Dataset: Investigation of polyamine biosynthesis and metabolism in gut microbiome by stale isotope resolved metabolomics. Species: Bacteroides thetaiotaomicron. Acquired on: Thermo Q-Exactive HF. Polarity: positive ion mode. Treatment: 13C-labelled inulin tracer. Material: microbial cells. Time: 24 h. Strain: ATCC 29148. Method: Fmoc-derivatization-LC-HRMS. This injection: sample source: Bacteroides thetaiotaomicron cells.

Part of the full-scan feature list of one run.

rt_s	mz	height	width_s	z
394	360.1594	1.1e6	9	1
394	206.0469	8.7e5	14	2
396	356.0709	1.4e6	12	1
396	439.2228	1.2e6	13	1
398	130.0653	2.5e6	3	-
398	84.9603	1.7e6	9	-
399	102.0135	7.6e6	4	-
399	82.5377	3.2e6	42	-
399	114.0917	1.8e6	13	-
399	110.0203	1.0e6	52	-
401	118.0865	1.6e6	16	-
401	103.5080	1.0e6	126	-
401	125.9864	4.4e6	82	-
401	161.0502	3.1e6	117	-
401	199.0294	3.0e6	142	1
401	167.0129	2.5e6	77	1
401	97.9918	2.0e6	82	-
401	94.0456	1.9e6	67	-
401	171.0346	1.9e6	86	-
401	191.0897	1.3e6	12	-
401	118.9842	9.8e5	164	-
401	241.0971	9.4e5	11	-
401	118.0654	8.7e5	18	-
401	245.1074	8.2e5	13	-
402	118.0865	1.4e6	2	1
403	130.0652	4.2e6	5	-
403	172.0757	4.0e6	13	1
403	247.1230	2.5e6	13	-
403	113.9640	1.4e6	108	-
403	144.0808	8.9e5	12	1
405	88.0237	1.0e6	4	-
406	114.0916	1.9e6	7	-
406	118.0865	1.6e6	7	-
407	271.0601	5.4e6	12	1
407	88.0237	9.6e5	3	-
408	230.2480	4.6e6	9	1
408	260.2584	1.2e6	9	1
409	479.2290	1.7e6	13	-
411	243.1017	8.0e6	11	1
412	88.0237	1.2e6	13	-
412	259.0916	1.0e6	15	-
413	84.9603	1.5e6	64	-
413	248.1282	7.7e6	13	1
414	362.3264	5.8e6	9	1
414	465.2133	4.4e6	10	1
414	318.2794	3.3e6	9	-
414	334.2951	2.5e6	8	1
414	219.1744	1.7e6	9	1
414	252.0838	1.5e6	11	2
414	406.3527	1.0e6	8	1
414	102.0134	7.4e6	6	-
414	218.5627	3.0e6	13	2
414	120.0810	1.8e6	12	1
414	440.1397	1.6e6	9	1
414	139.4972	1.1e6	16	-
414	202.0822	1.1e6	11	-
414	381.1445	1.0e6	10	-
414	251.1472	9.2e5	12	-
414	252.1506	8.5e5	11	-
415	98.5125	2.7e6	60	-
415	244.1908	1.7e6	10	1
415	447.1663	1.1e6	11	1
416	250.1438	5.1e6	13	-
416	166.0864	1.7e6	14	-
416	480.1711	9.2e5	11	1
417	369.1445	5.0e6	12	1
417	226.1802	3.6e6	10	1
417	439.2059	2.0e6	12	1
417	272.2584	1.0e6	8	-
417	411.1132	9.8e5	10	1
417	213.0546	9.8e5	12	2
417	238.5782	9.1e5	11	2
419	438.2024	7.2e6	13	-
419	250.1121	4.0e6	11	1
419	114.0916	2.3e6	13	-
419	508.2080	2.2e6	13	1
419	242.1135	2.1e6	11	-
419	262.2563	1.8e6	11	1
419	247.5836	1.3e6	13	2
419	264.2630	1.2e6	9	1
419	355.1285	1.1e6	12	1
419	258.2429	4.1e6	10	-
420	260.2496	2.6e6	10	1
421	388.1213	4.6e6	13	1
422	216.1595	2.0e6	13	-
422	259.2462	9.5e5	10	-
423	88.0237	1.1e6	2	-
424	101.0795	1.7e6	58	-
424	295.2269	1.6e6	12	1
424	205.6144	1.3e6	10	2
424	245.5862	9.6e5	10	-
424	195.1381	9.7e5	12	-
425	417.1557	1.7e6	11	-
425	111.0394	6.7e6	9	-
425	234.0914	8.5e5	12	1
425	494.1867	8.2e5	12	1
426	108.5368	9.5e5	72	-
427	130.0081	7.3e6	8	-
427	163.0390	6.1e6	13	1
427	88.0237	9.6e5	4	-
